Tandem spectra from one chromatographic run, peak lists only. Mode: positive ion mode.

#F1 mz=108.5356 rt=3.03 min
89.5070 = 281
97.5117 = 78
98.5107 = 1000

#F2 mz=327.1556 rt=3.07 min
97.0626 = 631
114.0946 = 746
163.0741 = 825
221.1343 = 640
240.0795 = 649
241.8322 = 631
301.1299 = 1000
317.0840 = 667
318.1930 = 798
325.1955 = 649

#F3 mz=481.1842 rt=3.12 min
122.0341 = 415
137.0600 = 993
157.1255 = 374
169.0589 = 544
250.0690 = 401
265.0855 = 463
267.1637 = 905
285.1149 = 1000
297.1158 = 1000
433.1663 = 408

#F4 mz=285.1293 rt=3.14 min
97.0589 = 335
107.0860 = 394
124.0473 = 348
125.0612 = 400
169.0841 = 406
189.0379 = 348
209.1172 = 335
210.1275 = 439
234.9909 = 361
285.1252 = 1000

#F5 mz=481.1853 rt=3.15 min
106.9379 = 562
137.0626 = 947
223.0723 = 614
262.0996 = 631
267.1540 = 518
285.1231 = 491
297.1130 = 1000
400.2962 = 614
461.2733 = 631
470.0113 = 500

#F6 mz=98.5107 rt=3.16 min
80.9965 = 317
87.0045 = 1000
88.0217 = 366

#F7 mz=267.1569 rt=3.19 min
93.0661 = 330
105.0671 = 298
167.1019 = 278
191.0272 = 272
192.1168 = 298
209.1165 = 1000
233.0261 = 330
249.0324 = 293
249.0535 = 267
249.1438 = 345

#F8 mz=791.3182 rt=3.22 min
175.0369 = 192
180.0830 = 172
205.0503 = 194
207.0753 = 172
215.0634 = 174
365.2128 = 194
378.8974 = 172
551.1844 = 237
603.2100 = 1000
604.2072 = 472

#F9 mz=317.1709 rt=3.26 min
94.0758 = 381
99.0588 = 374
107.0499 = 1000
147.0894 = 408
217.0504 = 381
243.0830 = 456
251.0665 = 367
281.1782 = 361
292.0822 = 395
300.9376 = 367

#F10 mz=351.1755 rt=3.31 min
97.0608 = 1000
107.0449 = 803
137.0840 = 924
190.9697 = 712
203.0332 = 742
247.0447 = 894
267.0890 = 939
304.1812 = 758
305.0173 = 909
311.1830 = 727

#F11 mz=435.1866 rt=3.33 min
123.0754 = 667
139.0532 = 522
167.0635 = 522
181.0517 = 910
207.1412 = 640
224.1066 = 703
233.0779 = 532
285.1356 = 595
420.1321 = 577
435.1894 = 1000

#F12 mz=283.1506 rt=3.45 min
109.1032 = 305
116.1060 = 328
145.0927 = 322
155.1062 = 322
189.1281 = 368
197.0780 = 402
239.1105 = 287
247.2322 = 293
249.1488 = 339
283.1465 = 1000

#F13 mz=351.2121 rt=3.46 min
149.0488 = 281
151.1042 = 296
155.0745 = 301
156.8964 = 281
181.0422 = 281
209.0856 = 316
243.0645 = 332
313.2273 = 281
315.1689 = 275
351.2159 = 1000

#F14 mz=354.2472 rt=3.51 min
85.0627 = 203
101.0592 = 207
121.0367 = 246
133.0845 = 226
139.1116 = 203
147.1014 = 397
219.0875 = 213
269.1360 = 252
316.0547 = 223
354.2431 = 1000

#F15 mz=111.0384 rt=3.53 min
79.0169 = 945
87.0026 = 1000
91.0293 = 945
97.0333 = 918
99.0098 = 671
100.8735 = 370
100.9294 = 548
102.0349 = 891
103.0878 = 356
111.0365 = 767

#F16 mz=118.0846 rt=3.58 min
117.0203 = 154
117.0977 = 136
117.9533 = 128
118.0851 = 1000

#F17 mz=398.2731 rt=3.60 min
97.0315 = 289
103.0740 = 312
104.0772 = 321
112.0802 = 312
133.0831 = 523
147.0983 = 372
191.1280 = 289
355.2076 = 307
381.2503 = 303
398.2727 = 1000

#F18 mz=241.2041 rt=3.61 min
125.0990 = 578
147.0774 = 626
163.0742 = 590
171.0778 = 832
176.1487 = 711
177.9739 = 590
184.0719 = 603
207.1327 = 663
221.1111 = 590
241.2072 = 1000

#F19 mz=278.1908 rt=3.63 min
107.0510 = 698
117.0633 = 714
149.0245 = 555
192.0757 = 1000
211.1719 = 524
238.9323 = 587
243.1606 = 714
259.0862 = 524
268.0840 = 730
276.1410 = 777

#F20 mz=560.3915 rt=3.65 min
122.0648 = 293
127.1193 = 337
140.0654 = 307
153.9719 = 293
183.0592 = 302
236.1839 = 312
285.1155 = 415
318.9279 = 288
337.0096 = 332
560.3943 = 1000

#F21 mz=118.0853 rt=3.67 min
118.0310 = 161
118.0863 = 1000
118.1238 = 44
118.1476 = 51

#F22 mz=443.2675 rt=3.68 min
127.0766 = 459
149.1070 = 534
201.1594 = 526
327.0770 = 467
366.3192 = 481
382.0111 = 600
398.3318 = 1000
399.3404 = 682
441.2115 = 526
441.2457 = 504

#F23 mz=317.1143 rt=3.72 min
105.0305 = 549
107.0469 = 779
129.0519 = 602
149.1265 = 531
167.0789 = 575
193.1489 = 620
249.1049 = 593
298.1577 = 717
315.2499 = 637
317.1163 = 1000

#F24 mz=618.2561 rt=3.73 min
124.0893 = 474
183.1419 = 347
204.1053 = 364
207.1412 = 341
322.0847 = 358
336.1415 = 358
386.1175 = 364
401.1636 = 341
557.2030 = 370
618.2653 = 1000

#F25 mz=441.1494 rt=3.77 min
140.0653 = 723
161.0620 = 563
177.0891 = 471
179.0760 = 479
201.1255 = 513
265.1722 = 462
339.1147 = 487
393.0662 = 555
439.2479 = 1000
441.1529 = 630

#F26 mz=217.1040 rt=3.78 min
95.0908 = 544
107.0489 = 1000
137.0630 = 544
157.0856 = 333
172.1271 = 438
173.0777 = 395
177.9578 = 412
199.1316 = 430
210.9551 = 448
217.1039 = 605

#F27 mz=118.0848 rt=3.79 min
100.0227 = 107
100.3132 = 21
100.4785 = 128
105.5139 = 35
118.0854 = 1000

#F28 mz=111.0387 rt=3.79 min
91.0274 = 427
98.5085 = 1000
99.0114 = 942
99.5303 = 427
100.0347 = 580
108.5184 = 457
108.5349 = 848

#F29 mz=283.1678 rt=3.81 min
89.0580 = 447
107.0463 = 735
123.0793 = 909
127.1215 = 553
148.0844 = 439
155.1705 = 447
189.1286 = 470
241.0911 = 659
264.1342 = 508
283.1657 = 1000

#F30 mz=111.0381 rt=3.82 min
80.0208 = 524
88.0244 = 503
97.0262 = 1000
99.0094 = 193
111.0387 = 524

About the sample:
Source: Homo sapiens
Mass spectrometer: maXis
Method: C18 positive ESI, maXis Q-TOF
Clinical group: healthy
Material: skin swab, Arm
Time: week 9
Treatment: personal products resumed
Data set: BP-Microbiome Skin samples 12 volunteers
